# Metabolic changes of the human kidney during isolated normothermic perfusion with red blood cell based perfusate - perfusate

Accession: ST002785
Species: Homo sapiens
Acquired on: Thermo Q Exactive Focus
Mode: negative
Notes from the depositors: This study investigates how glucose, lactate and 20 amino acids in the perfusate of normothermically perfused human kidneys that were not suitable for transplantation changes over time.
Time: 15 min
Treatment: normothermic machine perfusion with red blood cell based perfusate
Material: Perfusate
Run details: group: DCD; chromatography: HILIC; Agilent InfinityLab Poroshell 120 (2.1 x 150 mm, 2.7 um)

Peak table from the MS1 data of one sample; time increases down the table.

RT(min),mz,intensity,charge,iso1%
11.33,175.036,5.1e4,-,-
11.33,122.032,3.6e4,-,-
11.34,228.876,6.5e4,-,-
11.34,187.024,4.3e4,-,-
11.34,140.917,1.3e5,-,-
11.34,122.907,8.9e4,-,-
11.34,96.986,3.4e4,-,-
11.36,171.006,1.7e5,-,-
11.36,154.062,1.1e5,-,-
11.37,99.006,2.7e5,-,-
11.37,862.270,3.9e4,-,-
11.37,646.185,3.6e4,-,-
11.37,386.003,3.3e4,-,-
11.37,549.166,5.9e4,-,-
11.37,245.015,4.6e4,-,-
11.37,420.027,3.8e4,-,-
11.37,226.072,3.7e4,-,-
11.37,168.990,3.2e4,-,-
11.37,148.096,3.2e4,-,-
11.38,163.025,2.2e5,-,-
11.38,463.978,1.6e5,-,-
11.38,348.103,1.3e5,-,-
11.38,418.031,1.2e5,-,-
11.39,167.057,1.2e5,-,-
11.39,790.243,1.0e5,1,35
11.39,861.267,9.2e4,-,-
11.39,119.070,4.5e4,-,-
11.39,159.078,5.1e4,-,-
11.39,142.979,5.0e4,-,-
11.39,166.014,3.8e4,-,-
11.40,96.976,1.1e5,-,-
11.40,566.157,5.4e4,-,-
11.40,119.000,5.0e4,-,-
11.41,461.980,1.6e5,-,-
11.41,316.116,7.8e4,-,-
11.41,555.153,7.5e4,1,31
11.41,645.187,6.3e4,-,-
11.41,525.143,3.5e4,-,-
11.41,539.138,3.2e4,-,-
11.42,585.164,3.8e4,-,-
11.42,370.053,3.2e4,-,-
11.42,96.986,3.3e4,-,-
11.43,190.035,5.5e4,-,-
11.45,164.513,1.2e5,-,-
11.45,214.048,3.5e4,-,-
11.45,110.985,7.3e4,-,-
11.45,427.007,6.2e4,-,-
11.45,296.037,5.1e4,-,-
11.45,331.114,3.2e4,-,-
11.46,202.035,7.9e4,-,-
11.46,210.992,5.6e4,-,-
11.46,403.076,3.8e4,-,-
11.47,304.067,3.4e4,-,-
11.47,96.986,3.1e4,-,-
11.48,601.138,2.8e5,1,19
11.48,221.066,5.1e4,-,-
11.48,140.986,4.8e4,-,-
11.48,228.004,3.6e4,-,-
11.48,196.976,2.7e5,-,-
11.48,373.065,1.3e5,-,-
11.48,386.049,1.3e5,-,-
11.48,184.994,4.2e4,-,-
11.48,232.979,4.0e4,-,-
11.49,576.189,4.4e4,-,-
11.49,225.008,3.5e4,-,-
11.49,125.900,3.4e4,-,-
11.50,271.093,1.4e5,-,-
11.50,311.086,5.8e4,-,-
11.50,189.088,4.0e4,-,-
11.53,364.055,3.7e4,-,-
11.53,290.088,1.7e5,-,-
11.53,368.040,6.7e4,-,-
11.53,390.064,6.3e4,-,-
11.53,431.016,4.7e4,-,-
11.54,723.198,4.9e4,-,-
11.55,76.970,4.7e4,-,-
11.55,178.972,2.8e5,-,-
11.55,168.050,1.0e5,-,-
11.55,98.974,7.9e4,-,-
11.55,192.911,4.2e4,-,-
11.55,175.946,3.7e4,-,-
11.55,203.019,3.4e4,-,-
11.55,232.998,3.1e4,-,-
11.56,98.972,1.9e5,-,-
11.56,272.826,8.2e4,-,-
11.56,95.980,8.1e4,-,-
11.56,216.928,6.7e4,-,-
11.56,142.996,6.1e4,-,-
11.56,178.884,5.3e4,-,-
11.56,210.910,4.7e4,-,-
11.56,284.919,3.7e4,-,-
11.56,306.082,3.6e4,-,-
11.56,272.876,3.4e4,-,-
11.56,216.853,3.4e4,-,-
11.56,204.015,3.3e4,-,-
11.56,274.872,2.4e5,-,-
11.56,254.913,1.8e5,-,-
11.56,195.905,1.3e5,-,-
11.56,167.983,7.9e4,-,-
11.56,100.985,5.1e4,-,-
11.56,272.883,4.0e4,-,-
11.56,189.004,3.7e4,-,-
11.56,464.021,3.5e4,-,-
11.57,176.936,2.8e5,-,-
11.57,175.024,9.8e4,-,-
11.57,258.877,6.3e4,-,-
11.57,162.041,5.9e4,-,-
11.57,238.918,5.6e4,-,-
11.57,159.077,3.9e4,-,-
11.57,275.872,3.4e4,-,-
11.58,197.895,2.1e5,1,14
11.58,292.923,8.7e4,-,-
11.58,181.900,8.7e4,-,-
11.58,246.950,6.6e4,-,-
11.58,198.893,5.3e4,-,-
11.58,439.085,5.2e4,-,-
11.58,158.993,1.3e5,-,-
11.58,156.005,1.1e5,-,-
11.58,389.050,1.1e5,-,-
11.58,178.951,9.4e4,-,-
11.58,159.965,4.6e4,-,-
11.58,209.030,3.6e4,-,-
11.58,463.066,3.2e4,-,-
11.59,140.986,5.2e4,-,-
11.59,178.905,4.3e4,-,-
11.60,234.933,1.2e5,-,-
11.60,314.889,1.1e5,-,-
11.60,314.899,1.0e5,-,-
11.60,386.039,9.4e4,-,-
11.60,291.108,4.0e4,-,-
11.61,541.053,5.4e4,-,-
11.61,259.022,4.7e4,-,-
11.61,158.962,4.3e4,-,-
11.61,370.910,1.5e5,-,-
11.61,125.900,3.8e4,-,-
11.61,96.986,3.2e4,-,-
11.62,111.947,4.0e4,-,-
11.62,96.944,3.2e4,-,-
11.62,229.002,3.5e4,-,-
11.63,119.000,4.1e4,-,-
11.63,122.022,3.2e4,-,-
11.64,294.915,1.6e5,-,-
11.64,115.004,9.7e4,-,-
11.64,202.948,6.1e4,-,-
11.65,484.024,4.2e4,-,-
11.65,212.912,1.4e5,-,-
11.65,504.993,1.0e5,-,-
11.65,470.879,7.6e4,-,-
11.65,505.986,5.9e4,-,-
11.66,270.908,1.6e5,-,-
11.66,174.906,1.5e5,-,-
11.66,236.971,8.5e4,-,-
11.66,258.944,7.3e4,-,-
11.67,314.889,1.2e5,-,-
11.67,449.901,8.0e4,-,-
11.67,119.069,6.9e4,-,-
11.68,201.026,2.0e5,-,-
11.68,679.123,1.7e5,-,-
11.68,274.937,1.2e5,-,-
11.68,394.881,7.0e4,-,-
11.68,584.975,1.4e5,-,-
11.68,534.870,1.3e5,-,-
11.68,118.998,1.1e5,-,-
11.68,256.871,1.1e5,-,-
11.68,89.991,9.5e4,-,-
11.69,149.009,2.2e5,-,-
11.69,348.865,1.1e5,-,-
11.69,350.049,1.1e5,-,-
11.69,643.324,1.1e5,-,-
11.70,466.862,2.9e5,-,-
11.70,714.817,1.8e5,-,-
11.70,177.964,1.4e5,-,-
11.70,640.002,1.8e5,-,-
11.70,446.027,1.5e5,-,-
11.70,839.812,1.3e5,-,-
11.71,624.859,2.4e5,-,-
11.71,711.358,1.3e5,-,-
11.71,730.805,1.2e5,-,-
11.71,76.978,1.0e5,-,-
11.71,202.988,1.6e5,-,-
11.72,467.047,2.2e5,-,-
11.72,76.979,2.1e5,-,-
11.72,889.794,1.7e5,-,-
11.72,663.853,1.6e5,-,-
11.72,555.343,2.5e5,-,-
11.72,751.833,1.8e5,-,-
11.72,214.070,1.6e5,-,-
11.73,791.827,2.9e5,-,-
11.73,703.348,2.5e5,-,-
11.73,626.837,2.1e5,-,-
11.73,879.308,1.7e5,2,126
11.73,70.419,1.3e5,-,-
11.74,995.327,2.4e5,-,-
11.74,199.957,2.3e5,-,-
11.74,974.273,1.3e5,-,-
11.75,156.895,2.8e5,-,-
11.75,791.327,2.6e5,-,-
11.75,234.975,2.3e5,-,-
11.75,357.909,1.2e5,-,-
11.75,76.978,2.5e5,-,-
11.75,79.966,9.7e4,-,-
11.76,802.799,1.6e5,-,-
11.76,465.357,1.3e5,-,-
11.76,902.749,1.2e5,-,-
11.76,86.974,2.0e5,-,-
11.77,724.827,2.5e5,-,-
11.77,908.350,2.2e5,-,-
11.77,758.764,1.7e5,-,-
11.77,121.039,2.6e5,-,-
11.78,584.798,1.8e5,-,-
11.78,554.844,2.5e5,2,71
11.78,625.855,2.4e5,-,-
11.78,388.867,2.2e5,-,-
11.78,935.892,1.6e5,-,-
11.78,813.963,1.5e5,-,-
11.78,888.322,1.1e5,-,-
11.79,348.865,9.4e4,-,-
11.79,85.029,7.2e4,-,-
11.79,205.035,2.2e5,-,-
11.79,172.901,2.1e5,-,-
11.79,201.026,2.0e5,-,-
11.79,93.981,1.2e5,-,-
11.80,76.979,2.9e5,-,-
11.80,350.750,2.8e5,-,-
11.80,403.832,2.7e5,-,-
11.80,111.009,2.0e5,-,-
11.80,801.815,2.4e5,-,-
11.80,819.871,2.1e5,-,-
11.80,731.891,1.8e5,2,101
11.80,350.049,1.0e5,-,-
11.81,570.800,1.5e5,-,-
11.81,193.023,2.1e5,-,-
11.81,388.876,1.3e5,-,-
11.81,332.083,1.2e5,-,-
11.82,446.027,1.6e5,-,-
11.82,907.851,1.5e5,-,-
11.82,615.367,1.1e5,-,-
11.83,353.927,2.4e5,1,36
11.83,357.910,1.9e5,-,-
11.83,201.412,2.6e5,-,-
11.83,252.944,1.5e5,-,-
11.83,324.936,1.1e5,-,-
11.83,642.824,1.1e5,-,-
11.84,394.836,2.3e5,-,-
11.84,186.929,2.0e5,-,-
11.84,568.839,1.9e5,-,-
11.84,534.870,1.4e5,-,-
11.85,272.887,2.8e5,-,-
11.86,174.904,2.6e5,-,-
11.86,195.051,1.9e5,-,-
11.86,130.087,8.1e4,-,-
11.87,360.957,1.0e5,-,-
11.87,350.049,9.1e4,-,-
11.87,445.034,2.1e5,-,-
11.87,143.071,7.8e4,-,-
11.88,196.914,1.9e5,-,-
11.88,412.847,1.3e5,-,-
11.88,115.003,6.6e4,-,-
11.88,276.880,1.1e5,-,-
11.88,79.966,8.4e4,-,-
11.88,312.965,7.5e4,-,-
11.89,366.983,2.5e5,-,-
11.89,450.845,1.9e5,-,-
11.89,201.026,1.6e5,-,-
11.89,118.999,7.4e4,-,-
11.89,186.929,1.5e5,-,-
11.89,217.002,1.4e5,-,-
11.89,313.355,1.1e5,-,-
11.89,133.077,8.3e4,-,-
11.90,76.979,2.1e5,-,-
11.90,101.061,6.3e4,-,-
11.91,129.019,2.9e5,-,-
11.91,320.062,1.6e5,-,-
11.91,195.051,1.3e5,-,-
11.91,294.890,1.0e5,-,-
11.91,268.938,9.7e4,-,-
11.91,820.372,9.1e4,-,-
11.91,85.029,8.9e4,-,-
11.91,393.857,5.7e4,-,-
11.92,160.893,1.1e5,-,-
11.92,351.094,3.0e5,-,-
11.92,791.329,8.9e4,-,-
11.92,465.041,8.7e4,-,-
11.92,116.071,7.1e4,-,-
11.93,342.938,2.3e5,-,-
11.93,584.975,1.3e5,-,-
11.93,123.021,1.3e5,-,-
11.94,193.911,1.5e5,-,-
11.94,256.871,1.3e5,-,-
11.95,350.741,2.5e5,-,-
11.95,446.027,9.7e4,-,-
11.95,563.182,9.6e4,-,-
11.95,235.923,8.8e4,-,-
11.95,436.885,5.2e4,-,-
11.96,157.087,1.1e5,-,-
11.96,164.895,8.2e4,-,-
11.96,276.886,7.2e4,-,-
11.96,194.409,1.3e5,-,-
11.97,162.893,1.5e5,-,-
11.97,348.816,1.3e5,-,-
11.97,182.094,9.4e4,-,-
11.97,144.111,8.6e4,-,-
11.97,86.974,8.4e4,-,-
11.97,162.982,8.4e4,-,-
11.97,160.893,8.1e4,-,-
11.97,140.986,4.8e4,-,-
11.97,813.963,4.2e4,-,-
11.97,174.900,1.4e5,-,-
11.97,159.893,1.3e5,-,-
11.97,378.912,6.3e4,-,-
11.97,119.069,5.7e4,-,-
11.98,129.092,6.6e4,-,-
11.98,138.020,5.6e4,-,-
11.98,163.087,7.8e4,-,-
11.98,98.967,3.9e4,-,-
11.99,156.895,1.7e5,-,-
11.99,165.951,1.4e5,-,-
11.99,149.072,7.6e4,-,-
11.99,171.103,1.3e5,-,-
11.99,233.154,9.9e4,-,-
11.99,96.960,6.3e4,-,-
11.99,166.023,4.8e4,-,-
12.00,138.013,1.5e5,-,-
12.00,171.139,8.6e4,-,-
12.01,83.033,4.0e4,-,-
12.02,175.006,1.4e5,-,-
12.02,193.023,8.5e4,-,-
12.02,156.012,6.2e4,-,-
12.02,88.040,3.4e4,-,-
12.02,897.782,6.2e4,-,-
12.03,115.007,2.8e5,-,-
12.03,809.803,1.1e5,-,-
12.03,136.991,4.8e4,-,-
12.04,103.040,1.1e5,-,-
12.04,195.051,8.2e4,-,-
12.04,347.002,4.2e4,-,-
12.04,268.938,5.6e4,-,-
12.05,721.823,1.2e5,-,-
12.05,350.749,1.0e5,-,-
12.05,393.856,9.2e4,-,-
12.05,124.040,7.0e4,-,-
12.05,122.024,3.8e4,-,-
12.05,308.877,3.6e4,-,-
12.05,351.091,8.9e4,-,-
12.05,171.139,8.1e4,-,-
12.05,315.253,4.4e4,-,-
12.06,633.843,1.0e5,-,-
12.06,306.375,1.3e5,-,-
12.06,116.071,6.5e4,-,-
12.06,294.999,6.0e4,-,-
12.06,160.893,4.2e4,-,-
12.07,143.071,9.6e4,-,-
12.07,916.760,8.0e4,-,-
12.07,828.781,7.4e4,-,-
12.07,111.000,7.2e4,-,-
12.07,87.045,4.4e4,-,-
12.07,847.758,3.9e4,-,-
12.08,327.839,6.4e4,-,-
12.08,140.986,5.3e4,-,-
12.08,113.024,3.5e4,-,-
12.08,79.966,3.2e4,-,-
12.09,182.093,9.3e4,-,-
12.09,307.876,1.8e5,-,-
12.09,171.139,7.2e4,-,-
12.09,93.981,5.2e4,-,-
12.09,90.010,3.1e4,-,-
12.10,129.055,2.1e5,-,-
12.10,740.801,2.0e5,-,-
12.10,566.839,1.7e5,-,-
12.10,166.023,6.3e4,-,-
12.10,486.853,5.4e4,-,-
12.10,253.032,4.7e4,-,-
12.10,96.960,4.3e4,-,-
12.10,96.976,4.2e4,-,-
12.10,545.862,4.0e4,-,-
12.10,174.906,1.7e5,-,-
12.10,78.956,1.2e5,-,-
12.10,196.895,9.1e4,-,-
12.10,157.087,8.2e4,-,-
12.10,652.821,7.0e4,-,-
12.10,159.102,6.0e4,-,-
12.10,583.818,5.2e4,-,-
12.10,79.957,3.4e4,-,-
12.11,168.050,8.6e4,-,-
12.11,273.937,1.4e5,-,-
12.11,604.794,8.8e4,-,-
12.11,241.012,7.2e4,-,-
12.11,241.217,5.2e4,-,-
12.11,370.865,5.1e4,-,-
12.12,115.007,2.6e5,-,-
12.12,99.006,1.5e5,-,-
12.12,140.011,1.4e5,-,-
12.12,414.980,9.5e4,-,-
12.12,675.960,8.1e4,-,-
12.12,182.093,7.1e4,-,-
12.12,484.025,4.9e4,-,-
12.12,445.793,3.8e4,-,-
12.12,311.168,3.4e4,-,-
12.12,797.889,5.9e4,-,-
12.12,444.796,5.1e4,-,-
